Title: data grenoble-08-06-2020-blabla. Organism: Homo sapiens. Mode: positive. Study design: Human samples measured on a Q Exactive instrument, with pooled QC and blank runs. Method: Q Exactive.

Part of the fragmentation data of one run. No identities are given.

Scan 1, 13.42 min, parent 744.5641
184.076 ... 100%
86.098 ... 38%
125.002 ... 25%
60.082 ... 8%
603.542 ... 4%
71.075 ... 4%

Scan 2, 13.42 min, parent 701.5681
184.076 ... 100%
701.568 ... 53%
86.098 ... 36%
125.002 ... 24%
60.082 ... 8%

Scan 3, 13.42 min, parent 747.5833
184.076 ... 100%
86.098 ... 38%
125.002 ... 25%
185.079 ... 14%
60.082 ... 9%
87.101 ... 5%

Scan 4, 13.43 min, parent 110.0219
87.006 ... 100%
96.011 ... 15%
78.001 ... 10%
110.022 ... 5%

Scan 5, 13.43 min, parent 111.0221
88.006 ... 100%
97.011 ... 86%
87.006 ... 32%
99.015 ... 10%
96.955 ... 9%
111.022 ... 7%
100.013 ... 5%
106.017 ... 5%

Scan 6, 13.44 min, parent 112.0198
89.004 ... 100%
98.009 ... 85%
100.013 ... 28%
88.006 ... 23%
107.014 ... 10%
112.020 ... 10%
97.011 ... 8%
59.932 ... 8%

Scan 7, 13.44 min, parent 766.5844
184.076 ... 100%
766.583 ... 69%
86.098 ... 43%
125.002 ... 27%
60.082 ... 10%
71.075 ... 5%

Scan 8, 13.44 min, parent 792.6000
184.076 ... 100%
792.597 ... 60%
86.098 ... 43%
125.002 ... 26%
60.082 ... 9%
71.075 ... 4%
104.109 ... 4%

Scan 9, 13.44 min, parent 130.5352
85.009 ... 100%
108.025 ... 81%
84.046 ... 63%
84.083 ... 59%
97.016 ... 30%
97.012 ... 27%
67.937 ... 21%
94.014 ... 16%
126.974 ... 16%
111.022 ... 16%
88.006 ... 16%
128.953 ... 11%
118.945 ... 7%
115.966 ... 7%
72.082 ... 7%
106.017 ... 6%
56.051 ... 6%
76.003 ... 6%
68.944 ... 5%
85.049 ... 4%
106.023 ... 4%
85.947 ... 4%

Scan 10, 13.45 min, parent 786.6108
184.076 ... 100%
786.608 ... 63%
86.098 ... 42%
125.002 ... 25%
60.082 ... 9%
71.075 ... 5%

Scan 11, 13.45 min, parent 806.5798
184.076 ... 100%
806.579 ... 67%
86.098 ... 41%
125.002 ... 26%
60.082 ... 8%
71.075 ... 5%

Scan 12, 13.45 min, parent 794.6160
184.076 ... 100%
794.616 ... 62%
86.098 ... 40%
125.002 ... 25%
60.082 ... 9%
71.075 ... 5%
